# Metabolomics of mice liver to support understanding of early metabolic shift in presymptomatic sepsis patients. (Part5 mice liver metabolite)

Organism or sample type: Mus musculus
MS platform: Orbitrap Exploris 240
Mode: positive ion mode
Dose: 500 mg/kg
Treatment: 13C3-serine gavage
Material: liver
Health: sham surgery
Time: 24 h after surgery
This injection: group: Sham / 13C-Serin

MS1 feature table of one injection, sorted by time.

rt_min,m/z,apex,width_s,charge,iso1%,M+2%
7.07,311.143,1.6e6,2,-,-,-
7.07,708.361,1.1e6,3,3,110,-
7.07,697.415,8.2e5,3,-,-,-
7.07,796.675,3.7e5,4,-,-,-
7.07,325.222,3.5e5,4,-,-,-
7.08,658.792,1.1e6,3,-,-,-
7.08,846.168,1.0e6,3,-,-,-
7.08,769.244,9.8e5,3,-,-,-
7.08,769.336,8.8e5,3,1,76,-
7.08,706.391,8.5e5,3,-,-,-
7.08,856.453,6.3e5,3,-,-,-
7.08,676.881,5.4e5,3,2,72,-
7.08,811.000,4.7e5,3,-,-,-
7.08,835.966,4.2e5,3,-,-,-
7.08,735.407,4.1e5,3,-,-,-
7.08,782.111,3.5e5,3,-,-,-
7.08,797.429,2.6e5,3,-,-,-
7.08,744.386,2.5e5,5,-,-,-
7.08,785.921,2.4e5,3,-,-,-
7.10,633.232,1.7e6,3,-,-,-
7.10,611.250,1.4e6,3,-,-,-
7.10,517.396,1.1e6,3,1,31,-
7.10,845.966,9.3e5,3,2,61,-
7.10,846.067,9.1e5,3,-,-,-
7.10,654.730,8.7e5,3,3,118,-
7.10,846.267,8.3e5,3,-,-,-
7.10,86.096,8.3e5,5,-,-,-
7.10,449.276,8.1e5,4,-,-,-
7.10,845.867,7.4e5,3,-,-,-
7.10,551.295,6.9e5,3,-,-,-
7.10,769.427,6.8e5,5,1,67,-
7.10,870.467,6.2e5,3,-,-,-
7.10,768.968,6.0e5,5,-,-,-
7.10,769.060,5.6e5,3,-,-,-
7.10,769.151,5.1e5,3,-,-,-
7.10,813.443,5.0e5,3,-,-,-
7.10,845.766,4.9e5,3,-,-,-
7.10,870.865,4.8e5,3,-,-,-
7.10,621.395,4.7e5,3,-,-,-
7.10,719.053,4.5e5,5,3,104,-
